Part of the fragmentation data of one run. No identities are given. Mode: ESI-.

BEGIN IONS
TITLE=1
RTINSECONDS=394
667.6 100
END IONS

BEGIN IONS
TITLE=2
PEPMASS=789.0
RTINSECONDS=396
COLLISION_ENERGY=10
387.3 28
419.2 40
420.9 34
437.2 57
438.2 42
452.9 42
464.9 38
503.0 40
564.9 34
584.9 38
624.9 38
628.8 30
688.9 81
702.3 43
728.9 36
748.8 29
768.9 52
788.9 100
END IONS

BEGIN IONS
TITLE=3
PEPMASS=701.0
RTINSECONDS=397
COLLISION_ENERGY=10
341.0 18
411.0 16
437.0 18
445.2 41
456.9 16
496.9 22
500.9 16
512.9 16
517.0 22
536.9 29
540.9 17
581.0 19
600.9 20
620.9 30
660.8 30
680.9 23
700.9 43
701.2 100
END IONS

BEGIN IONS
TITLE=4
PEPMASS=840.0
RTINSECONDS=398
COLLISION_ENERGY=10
156.1 13
172.1 100
255.2 71
255.5 6
255.8 6
256.2 4
377.0 7
418.9 5
655.9 5
666.4 12
667.4 40
759.8 6
839.9 9
END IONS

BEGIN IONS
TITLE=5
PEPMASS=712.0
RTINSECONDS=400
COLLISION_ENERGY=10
303.3 100
352.0 33
369.1 33
382.2 67
424.1 30
429.9 33
432.0 57
508.0 39
515.1 30
518.0 33
532.0 74
551.9 35
607.9 52
611.9 72
652.0 39
691.9 35
711.9 98
712.2 61
END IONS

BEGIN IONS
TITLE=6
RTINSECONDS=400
667.7 100
END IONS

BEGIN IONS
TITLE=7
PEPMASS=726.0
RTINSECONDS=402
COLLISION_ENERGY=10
312.3 42
336.1 15
344.1 17
362.1 16
396.1 29
400.0 12
461.9 21
478.0 14
521.9 29
539.9 27
545.9 21
561.9 17
581.9 13
625.8 14
645.9 14
665.8 20
705.9 22
726.0 100
END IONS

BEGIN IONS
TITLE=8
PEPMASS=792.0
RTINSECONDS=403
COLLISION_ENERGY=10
299.0 10
339.0 6
345.0 5
404.9 9
440.7 8
479.1 5
482.0 5
527.9 7
535.3 7
566.2 7
587.9 13
605.8 6
607.8 6
729.2 100
751.8 6
771.9 10
791.9 14
792.3 8
END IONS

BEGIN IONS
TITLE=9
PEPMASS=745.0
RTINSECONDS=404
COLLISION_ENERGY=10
397.0 52
458.9 52
460.9 60
476.9 59
480.9 81
489.1 54
500.9 88
514.9 47
517.0 48
520.9 83
538.9 52
540.9 59
560.9 85
621.0 59
664.9 50
704.9 60
724.8 58
744.9 100
END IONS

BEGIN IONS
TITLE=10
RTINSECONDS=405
667.7 100
END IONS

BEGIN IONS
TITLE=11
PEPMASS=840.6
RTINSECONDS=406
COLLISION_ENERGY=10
156.1 5
172.1 100
255.2 88
429.2 4
617.0 5
667.4 35
737.1 7
820.8 5
840.3 4
END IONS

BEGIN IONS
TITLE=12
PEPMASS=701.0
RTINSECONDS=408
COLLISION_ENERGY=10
299.1 31
303.1 26
377.0 29
386.9 45
437.2 57
445.2 38
459.1 34
472.9 26
477.0 52
485.0 70
497.0 28
516.9 28
580.9 29
605.4 28
640.9 28
655.3 47
680.9 62
700.9 100
END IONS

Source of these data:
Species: Mus musculus
MS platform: ABI Sciex 5500 QTrap
Time: embryonic day 18.5
Genotype: wild type
Method: precursor scan 255, negative mode, C18
Material: embryonic eye lens
Run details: sample source: Eye lens tissue; chromatography: Reversed phase; Thermo Accucore C18 (100 x 4.6mm, 2um)
Title: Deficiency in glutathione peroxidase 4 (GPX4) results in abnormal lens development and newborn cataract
